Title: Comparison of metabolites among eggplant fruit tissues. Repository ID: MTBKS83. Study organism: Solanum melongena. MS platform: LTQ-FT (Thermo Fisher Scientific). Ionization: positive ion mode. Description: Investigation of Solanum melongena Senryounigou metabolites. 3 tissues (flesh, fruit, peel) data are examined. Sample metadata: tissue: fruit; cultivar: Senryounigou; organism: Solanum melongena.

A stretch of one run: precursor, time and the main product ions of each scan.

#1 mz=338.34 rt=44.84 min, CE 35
strong (>30%): 303.37 321.35
medium (5-30%): 149.31 163.14 212.33 226.33 240.39 254.34 268.34 304.48 322.44
weak (<5%): 111.15 135.15 170.21 177.21 184.17 205.35 219.32

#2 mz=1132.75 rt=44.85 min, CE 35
strong (>30%): 1101.53
medium (5-30%): 1043.45
weak (<5%): 665.49 1102.65

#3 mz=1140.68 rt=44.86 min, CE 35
strong (>30%): 1081.66 1082.66 1121.70
medium (5-30%): 1083.69 1122.61 1123.71
weak (<5%): 879.59 1010.75 1011.72 1053.71 1054.68 1084.59 1111.47 1124.67

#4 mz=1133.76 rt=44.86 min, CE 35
strong (>30%): 1101.47 1102.48
weak (<5%): 1043.52 1044.56

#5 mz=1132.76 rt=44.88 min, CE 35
strong (>30%): 1101.50
medium (5-30%): 1043.33
weak (<5%): 665.28

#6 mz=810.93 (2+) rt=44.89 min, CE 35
strong (>30%): 680.13 736.61
medium (5-30%): 666.16 681.10 722.69 727.67 737.54 788.10 789.19 792.85 793.61 994.51 1065.55 1066.65 1164.63 1165.62 1221.61 1222.61

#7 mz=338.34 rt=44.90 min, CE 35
strong (>30%): 303.34 321.36
medium (5-30%): 135.24 149.26 163.22 191.21 212.26 226.37 240.24 254.31 268.43 282.47 304.51 322.42
weak (<5%): 125.06 177.21 184.27 198.26

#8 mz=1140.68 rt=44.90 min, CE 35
strong (>30%): 1081.68 1082.69 1121.72
medium (5-30%): 1083.70 1084.75 1122.70 1123.76
weak (<5%): 1010.60 1011.64 1053.73 1054.51 1111.98 1124.71

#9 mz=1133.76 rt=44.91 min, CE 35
strong (>30%): 1101.46 1102.53
weak (<5%): 1043.65 1044.49

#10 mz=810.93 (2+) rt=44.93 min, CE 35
strong (>30%): 679.85 680.55 736.39 737.08
medium (5-30%): 665.84 666.49 722.63 727.68 737.93 787.94 788.72 793.18 794.03 1065.54 1164.64 1165.55 1221.62 1222.60

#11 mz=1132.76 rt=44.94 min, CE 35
strong (>30%): 1101.51
weak (<5%): 665.35 892.45 1102.60

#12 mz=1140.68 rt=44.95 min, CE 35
strong (>30%): 1081.66 1082.67 1121.70
medium (5-30%): 1083.64 1084.69 1122.76 1123.83
weak (<5%): 1010.53 1011.49 1053.76 1111.66

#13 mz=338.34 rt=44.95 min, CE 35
strong (>30%): 303.38 321.30
medium (5-30%): 149.23 184.24 198.24 212.28 226.37 240.29 254.29 268.27 304.36 322.33
weak (<5%): 121.21 163.25 177.27 191.25 233.31 282.31

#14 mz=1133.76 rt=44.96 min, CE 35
strong (>30%): 1101.47 1102.52
weak (<5%): 665.31 1043.50 1083.82

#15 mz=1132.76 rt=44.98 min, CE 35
strong (>30%): 1101.49
medium (5-30%): 1043.56
weak (<5%): 665.35 1083.48 1102.24

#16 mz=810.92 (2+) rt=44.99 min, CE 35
strong (>30%): 680.10 736.40 737.05 1164.72
medium (5-30%): 666.07 681.04 722.74 723.81 727.72 737.95 788.20 789.28 793.27 994.52 1065.55 1165.65 1221.58 1222.76

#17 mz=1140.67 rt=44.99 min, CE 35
strong (>30%): 1081.66 1082.66 1121.66
medium (5-30%): 1083.67 1084.78 1122.73
weak (<5%): 1010.51 1053.79 1055.00 1080.93 1111.62 1123.70

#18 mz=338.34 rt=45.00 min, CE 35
strong (>30%): 303.38 321.31
medium (5-30%): 149.24 163.16 212.27 226.38 240.34 254.25 304.44 322.32
weak (<5%): 109.11 135.12 177.27 184.22 191.28 247.34 268.17 282.44

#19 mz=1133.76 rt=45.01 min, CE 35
strong (>30%): 1101.50 1102.55
weak (<5%): 665.32 1043.41

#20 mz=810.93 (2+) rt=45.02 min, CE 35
strong (>30%): 680.13 736.69
medium (5-30%): 665.94 666.65 681.15 722.63 727.91 737.59 788.27 793.96 1065.57 1164.63 1165.61 1221.63
weak (<5%): 723.50 788.96 1066.56 1166.77

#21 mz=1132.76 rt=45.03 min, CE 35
strong (>30%): 1101.49
weak (<5%): 665.34 1043.48 1102.64

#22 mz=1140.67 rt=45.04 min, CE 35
strong (>30%): 1081.67 1082.72 1121.74
medium (5-30%): 1083.65 1084.77 1122.72 1123.70
weak (<5%): 1010.42 1011.66 1053.67 1111.80

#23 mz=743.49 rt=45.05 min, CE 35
strong (>30%): 571.43 601.60
medium (5-30%): 328.13 335.40 373.37 544.55 599.54 600.46 607.48 629.46 630.53 655.77 656.58 684.77 724.15 725.20 725.83
weak (<5%): 710.09

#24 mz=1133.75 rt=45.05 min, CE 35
strong (>30%): 1101.52 1102.60
weak (<5%): 1043.33

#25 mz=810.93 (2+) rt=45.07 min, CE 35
strong (>30%): 679.80 680.42 736.36 737.11 1164.59
medium (5-30%): 666.16 681.14 722.43 723.17 738.08 787.93 788.80 793.31 1065.52 1165.59 1166.57 1221.68 1222.65

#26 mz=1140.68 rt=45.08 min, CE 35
strong (>30%): 1081.64 1082.71 1121.69
medium (5-30%): 1010.63 1083.74 1084.71 1122.69 1123.68
weak (<5%): 914.67 1011.56 1053.60 1054.66 1124.73

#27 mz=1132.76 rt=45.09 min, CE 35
strong (>30%): 1101.45
weak (<5%): 665.43 1043.44 1083.83 1102.54

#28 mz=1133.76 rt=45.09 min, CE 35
strong (>30%): 1101.43 1102.49
weak (<5%): 665.43 1043.62

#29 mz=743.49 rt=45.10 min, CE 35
strong (>30%): 571.48
medium (5-30%): 317.43 335.46 517.56 572.67 598.58 599.59 600.48 601.47 602.59 629.53 630.37 631.34 655.95 693.68 694.36 724.56 725.63

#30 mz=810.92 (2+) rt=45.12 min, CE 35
strong (>30%): 679.84 680.61 736.37 737.09 1164.62
medium (5-30%): 666.18 722.67 727.74 787.89 788.70 793.11 994.51 1065.62 1066.68 1165.64 1166.67 1221.65 1222.65

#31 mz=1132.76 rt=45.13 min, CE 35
strong (>30%): 1101.46
weak (<5%): 665.31 1043.54 1102.45

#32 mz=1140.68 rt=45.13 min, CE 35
strong (>30%): 1081.66 1082.70 1121.69
medium (5-30%): 1083.72 1084.77 1122.68 1123.76
weak (<5%): 879.57 1010.61 1011.53 1053.72 1054.75 1055.74 1111.66

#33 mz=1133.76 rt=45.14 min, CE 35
strong (>30%): 1101.49 1102.50
weak (<5%): 1043.63 1044.52

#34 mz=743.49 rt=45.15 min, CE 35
strong (>30%): 571.48 600.52
medium (5-30%): 544.59 598.48 599.51 601.72 602.50 607.25 629.52 630.64 692.91 693.81 724.03 724.91 725.52
weak (<5%): 373.22 562.32 684.55

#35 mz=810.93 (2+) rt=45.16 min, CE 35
strong (>30%): 736.68
medium (5-30%): 665.91 666.57 679.78 680.44 681.20 722.43 723.17 737.69 787.86 788.65 793.22 1065.58 1066.63 1164.57 1165.60 1221.68 1222.72

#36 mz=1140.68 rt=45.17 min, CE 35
strong (>30%): 1081.67 1082.73 1121.66 1122.67
medium (5-30%): 1010.62 1083.70 1084.72 1123.67
weak (<5%): 1011.66 1053.70 1054.62 1095.34 1111.69 1124.56

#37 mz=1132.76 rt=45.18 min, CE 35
strong (>30%): 1101.56
medium (5-30%): 1043.48
weak (<5%): 665.23 1083.62 1102.65

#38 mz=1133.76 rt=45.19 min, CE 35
strong (>30%): 1101.52 1102.52
weak (<5%): 665.29 1043.41

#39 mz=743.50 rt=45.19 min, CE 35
strong (>30%): 571.59 600.54 601.62
medium (5-30%): 317.55 544.36 573.28 599.61 608.15 629.71 630.72 631.70 650.80 656.02 693.57 713.27 724.12 725.24
weak (<5%): 335.46

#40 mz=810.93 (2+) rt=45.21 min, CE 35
strong (>30%): 679.80 680.54 736.62
medium (5-30%): 665.88 666.72 722.43 723.16 727.80 737.54 787.82 788.58 793.17 1065.54 1164.62 1165.59 1221.68 1222.64
weak (<5%): 681.54

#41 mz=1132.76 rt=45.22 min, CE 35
strong (>30%): 1101.46
weak (<5%): 665.39 892.41 1043.50 1083.62 1102.55

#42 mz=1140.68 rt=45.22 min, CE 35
strong (>30%): 1081.67 1082.70 1121.77
medium (5-30%): 1083.70 1084.64 1122.70 1123.70
weak (<5%): 1010.63 1011.61 1053.70 1111.85 1124.69

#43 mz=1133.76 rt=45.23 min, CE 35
strong (>30%): 1101.46 1102.47

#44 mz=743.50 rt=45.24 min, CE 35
strong (>30%): 571.43 600.52
medium (5-30%): 373.26 543.78 545.62 599.72 601.62 602.63 629.51 630.46 631.54 646.52 668.22 684.57 693.34 723.89 725.03 725.66

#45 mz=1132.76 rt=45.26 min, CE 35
strong (>30%): 1101.42
medium (5-30%): 1043.53
weak (<5%): 892.40 1102.41

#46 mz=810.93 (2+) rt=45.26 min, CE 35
strong (>30%): 679.88 680.59 736.71
medium (5-30%): 666.14 722.64 737.72 787.86 788.63 1065.55 1164.66 1165.65 1221.75
weak (<5%): 727.70 793.60 994.56 1066.53 1166.55 1222.68

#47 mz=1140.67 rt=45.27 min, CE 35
strong (>30%): 1081.65 1082.66 1121.73
medium (5-30%): 1083.74 1084.84 1122.71 1123.72
weak (<5%): 914.73 1010.88 1011.68 1053.64 1111.81 1112.76 1124.71

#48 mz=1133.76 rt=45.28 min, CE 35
strong (>30%): 1101.45 1102.48
weak (<5%): 1043.60 1044.55

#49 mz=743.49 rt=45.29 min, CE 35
strong (>30%): 571.62 600.57
medium (5-30%): 353.35 374.32 544.42 599.56 601.51 602.60 629.16 629.89 630.61 631.63 646.87 656.38 693.25 694.76 724.45 725.32

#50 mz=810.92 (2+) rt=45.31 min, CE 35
strong (>30%): 680.03 736.65
medium (5-30%): 666.18 680.98 722.66 727.81 737.57 788.19 793.42 994.50 1065.64 1066.72 1164.60 1165.58 1221.73
weak (<5%): 789.12 794.32 1222.63

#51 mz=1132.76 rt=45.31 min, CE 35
strong (>30%): 1101.49
weak (<5%): 665.45 1043.50

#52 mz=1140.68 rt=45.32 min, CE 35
strong (>30%): 1081.65 1082.64 1121.65
medium (5-30%): 1083.66 1122.71 1123.77
weak (<5%): 1010.63 1053.67 1084.69 1111.88 1124.81

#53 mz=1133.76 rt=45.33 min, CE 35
strong (>30%): 1101.50 1102.50
weak (<5%): 665.36 1043.68

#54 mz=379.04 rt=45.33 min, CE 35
strong (>30%): 310.00
medium (5-30%): 311.13 312.13

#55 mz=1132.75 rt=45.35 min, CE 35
strong (>30%): 1101.49
weak (<5%): 1043.48 1102.58

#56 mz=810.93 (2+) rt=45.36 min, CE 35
strong (>30%): 680.58 736.60
medium (5-30%): 665.86 666.52 679.86 722.39 723.13 737.68 788.13 793.29 1065.58 1066.60 1164.64 1165.60 1221.63 1222.64
weak (<5%): 727.70 794.14

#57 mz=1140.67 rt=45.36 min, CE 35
strong (>30%): 1081.66 1082.70 1121.71
medium (5-30%): 1083.60 1084.53 1111.89 1122.72 1123.75
weak (<5%): 914.56 1010.60 1011.83 1053.60 1054.47 1124.88

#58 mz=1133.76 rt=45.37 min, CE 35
strong (>30%): 1101.50 1102.57
weak (<5%): 665.48 1043.55

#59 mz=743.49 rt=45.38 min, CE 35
strong (>30%): 571.58
medium (5-30%): 335.32 373.36 543.60 544.60 561.99 599.49 600.55 601.54 602.41 629.46 630.59 655.80 656.50 693.70 708.66 724.69 725.56

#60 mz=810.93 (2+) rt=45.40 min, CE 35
strong (>30%): 679.89 680.57 736.42 737.13 1164.63
medium (5-30%): 665.85 666.63 722.41 723.06 727.76 738.03 788.10 793.26 1065.60 1066.58 1165.72 1221.65 1222.61

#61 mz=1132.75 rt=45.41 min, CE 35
strong (>30%): 1101.64
medium (5-30%): 1101.02
weak (<5%): 665.41 1043.34 1102.60

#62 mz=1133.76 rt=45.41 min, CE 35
strong (>30%): 1101.46 1102.52
weak (<5%): 665.26 1043.42

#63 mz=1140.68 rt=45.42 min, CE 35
strong (>30%): 1081.63 1082.70 1121.69
medium (5-30%): 1083.71 1084.80 1122.70 1123.76
weak (<5%): 914.63 1010.69 1011.68 1053.71 1054.75 1111.52 1112.72 1124.92

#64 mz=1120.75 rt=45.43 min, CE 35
strong (>30%): 665.39 666.33 1044.59 1084.81 1101.62 1102.51
medium (5-30%): 487.62 570.64 632.39 647.72 667.30 875.66 879.58 893.43 1045.62 1083.73 1087.19 1087.98

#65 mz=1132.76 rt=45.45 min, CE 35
strong (>30%): 1101.43
weak (<5%): 665.42 1043.43 1083.61 1102.45

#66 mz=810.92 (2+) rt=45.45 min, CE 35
strong (>30%): 679.84 736.68
medium (5-30%): 666.24 666.98 680.50 681.11 722.75 737.65 788.19 789.11 793.11 794.04 994.70 1065.60 1164.65 1165.71 1221.64 1222.66

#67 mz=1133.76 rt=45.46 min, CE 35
strong (>30%): 1101.47 1102.52
weak (<5%): 1043.39

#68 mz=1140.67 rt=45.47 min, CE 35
strong (>30%): 1081.70 1082.73 1121.70
medium (5-30%): 1010.54 1083.69 1084.64 1122.72 1123.82
weak (<5%): 914.62 1011.72 1053.63 1111.67

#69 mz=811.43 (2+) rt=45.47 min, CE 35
strong (>30%): 679.91 680.51 736.67
medium (5-30%): 665.83 666.63 681.57 722.64 727.69 736.05 737.75 788.33 793.22 1065.59 1066.58 1164.53 1165.62 1221.65 1222.68

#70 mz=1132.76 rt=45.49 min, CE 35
strong (>30%): 1101.48
weak (<5%): 665.26 892.41 1043.53

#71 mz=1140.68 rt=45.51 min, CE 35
strong (>30%): 1081.70 1082.72 1121.71
medium (5-30%): 1083.71 1122.62 1123.68
weak (<5%): 1010.61 1011.49 1053.62 1054.71 1084.75

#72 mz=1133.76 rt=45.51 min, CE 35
strong (>30%): 1101.50 1102.52
weak (<5%): 665.44 1043.44 1044.62

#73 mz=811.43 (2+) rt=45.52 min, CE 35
strong (>30%): 680.12 736.67
medium (5-30%): 666.06 681.02 722.39 723.10 737.62 788.16 789.06 794.04 994.50 1065.54 1066.64 1164.56 1165.57 1166.69 1221.60
weak (<5%): 792.98

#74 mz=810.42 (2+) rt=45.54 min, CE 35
strong (>30%): 680.19 736.62
medium (5-30%): 666.05 681.29 722.73 727.79 737.52 788.13 793.48 794.08 1065.61 1164.55 1165.61 1221.64
weak (<5%): 723.66 788.98 994.49 1166.60
